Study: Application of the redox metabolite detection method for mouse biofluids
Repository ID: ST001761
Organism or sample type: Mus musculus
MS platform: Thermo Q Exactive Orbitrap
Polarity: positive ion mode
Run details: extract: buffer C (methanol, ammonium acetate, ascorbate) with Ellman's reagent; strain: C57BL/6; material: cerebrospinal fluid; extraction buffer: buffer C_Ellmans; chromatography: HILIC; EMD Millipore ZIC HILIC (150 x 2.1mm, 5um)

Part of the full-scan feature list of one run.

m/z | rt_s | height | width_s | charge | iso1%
74.096 | 4 | 9.5e7 | 7 | 1 | 0
135.101 | 8 | 6.2e5 | 11 | - | -
74.096 | 10 | 9.4e7 | 16 | 1 | 0
139.123 | 10 | 3.1e6 | 18 | - | -
75.100 | 11 | 4.3e6 | 9 | - | -
102.128 | 17 | 2.1e6 | 6 | - | -
114.091 | 17 | 9.2e5 | 32 | - | -
74.113 | 17 | 2.5e5 | 23 | - | -
74.096 | 20 | 7.3e7 | 6 | - | -
88.076 | 20 | 2.8e5 | 204 | - | -
75.100 | 26 | 3.4e6 | 44 | - | -
74.096 | 34 | 6.2e7 | 20 | 1 | 0
102.128 | 34 | 1.3e6 | 35 | - | -
74.096 | 42 | 4.9e7 | 12 | 1 | 0
135.101 | 49 | 5.2e5 | 59 | - | -
74.096 | 51 | 4.3e7 | 11 | - | -
130.159 | 57 | 3.4e6 | 17 | - | -
74.096 | 61 | 3.9e7 | 11 | - | -
130.159 | 69 | 3.6e6 | 15 | - | -
130.159 | 76 | 3.6e6 | 18 | - | -
74.096 | 79 | 3.5e7 | 21 | - | -
74.096 | 85 | 3.0e7 | 12 | - | -
74.096 | 96 | 2.3e7 | 11 | - | -
130.159 | 97 | 2.0e6 | 142 | - | -
74.096 | 99 | 2.7e7 | 20 | - | -
468.974 | 109 | 3.1e5 | 9 | - | -
610.183 | 111 | 2.5e5 | 19 | 1 | 63
536.165 | 112 | 4.1e5 | 18 | 1 | 42
447.135 | 112 | 3.0e5 | 7 | - | -
391.073 | 112 | 2.9e5 | 6 | - | -
684.201 | 112 | 1.6e5 | 19 | 1 | 63
498.099 | 112 | 1.3e5 | 16 | - | -
442.037 | 114 | 5.4e6 | 10 | 1 | 18
502.040 | 114 | 1.3e6 | 10 | 1 | 25
474.009 | 114 | 1.2e6 | 10 | 1 | 21
870.995 | 114 | 5.3e5 | 10 | 1 | 45
425.010 | 114 | 2.6e5 | 10 | - | -
892.976 | 114 | 2.2e5 | 10 | 1 | 46
406.999 | 114 | 1.5e5 | 10 | - | -
74.096 | 115 | 1.7e7 | 7 | - | -
449.348 | 115 | 7.4e6 | 13 | 1 | 27
393.285 | 115 | 5.7e6 | 13 | 1 | 21
421.317 | 115 | 3.7e6 | 13 | 1 | 24
446.992 | 115 | 2.4e6 | 9 | 1 | 19
376.259 | 115 | 2.1e6 | 13 | 1 | 23
470.068 | 115 | 8.5e5 | 12 | 1 | 22
462.966 | 115 | 4.8e5 | 9 | 1 | 18
478.964 | 115 | 2.0e5 | 10 | 1 | 23
428.021 | 117 | 1.2e6 | 10 | 1 | 18
432.976 | 117 | 6.1e5 | 9 | 1 | 15
459.993 | 117 | 5.4e5 | 10 | 1 | 19
304.175 | 117 | 5.0e5 | 10 | 1 | 15
488.024 | 117 | 4.9e5 | 10 | 1 | 17
332.206 | 117 | 3.1e5 | 10 | 1 | 19
856.979 | 117 | 3.0e5 | 9 | 1 | 35
456.052 | 117 | 1.8e5 | 10 | 1 | 27
237.196 | 118 | 3.3e5 | 83 | - | -
549.977 | 118 | 2.8e5 | 10 | 1 | 27
360.180 | 118 | 2.7e5 | 13 | 1 | 24
149.060 | 118 | 2.5e5 | 13 | - | -
365.062 | 118 | 2.4e5 | 10 | 1 | 22
878.961 | 118 | 1.5e5 | 12 | 1 | 34
74.096 | 121 | 1.7e7 | 6 | - | -
454.958 | 123 | 1.5e5 | 13 | - | -
74.096 | 124 | 2.1e7 | 15 | - | -
228.195 | 124 | 1.0e6 | 21 | 1 | 15
191.164 | 124 | 8.5e5 | 11 | 1 | 10
273.253 | 124 | 2.9e5 | 21 | 1 | 16
209.153 | 124 | 2.0e5 | 12 | - | -
378.987 | 124 | 1.6e5 | 9 | - | -
163.075 | 124 | 1.4e5 | 13 | - | -
113.060 | 126 | 3.7e5 | 19 | - | -
219.122 | 126 | 2.6e5 | 9 | - | -
214.180 | 126 | 2.2e5 | 32 | - | -
264.180 | 126 | 1.9e5 | 9 | - | -
241.169 | 126 | 1.6e5 | 12 | - | -
236.149 | 127 | 1.4e5 | 9 | - | -
239.097 | 130 | 5.1e5 | 10 | - | -
365.300 | 130 | 3.4e5 | 11 | 1 | 16
613.350 | 130 | 2.0e5 | 11 | 1 | 55
241.093 | 130 | 1.5e5 | 10 | - | -
238.099 | 132 | 1.1e8 | 14 | 1 | 14
220.088 | 132 | 4.5e5 | 12 | 1 | 18
216.195 | 132 | 1.5e5 | 12 | - | -
125.015 | 133 | 2.0e6 | 14 | 1 | 8
179.062 | 133 | 8.1e5 | 15 | 1 | 17
348.064 | 133 | 3.1e5 | 11 | - | -
128.953 | 133 | 2.7e5 | 17 | - | -
226.180 | 135 | 5.8e5 | 9 | 1 | 17
244.190 | 135 | 4.8e5 | 9 | 1 | 15
289.248 | 135 | 2.6e5 | 9 | 1 | 21
74.096 | 138 | 1.8e7 | 9 | - | -
224.083 | 138 | 1.5e7 | 11 | 1 | 13
207.057 | 138 | 3.0e6 | 15 | 1 | 11
181.059 | 138 | 2.7e5 | 15 | - | -
432.279 | 138 | 2.5e5 | 9 | - | -
388.253 | 139 | 3.5e5 | 9 | 1 | 20
222.068 | 139 | 2.2e5 | 11 | - | -
516.008 | 139 | 1.8e5 | 9 | 1 | 26
212.164 | 141 | 1.6e5 | 11 | - | -
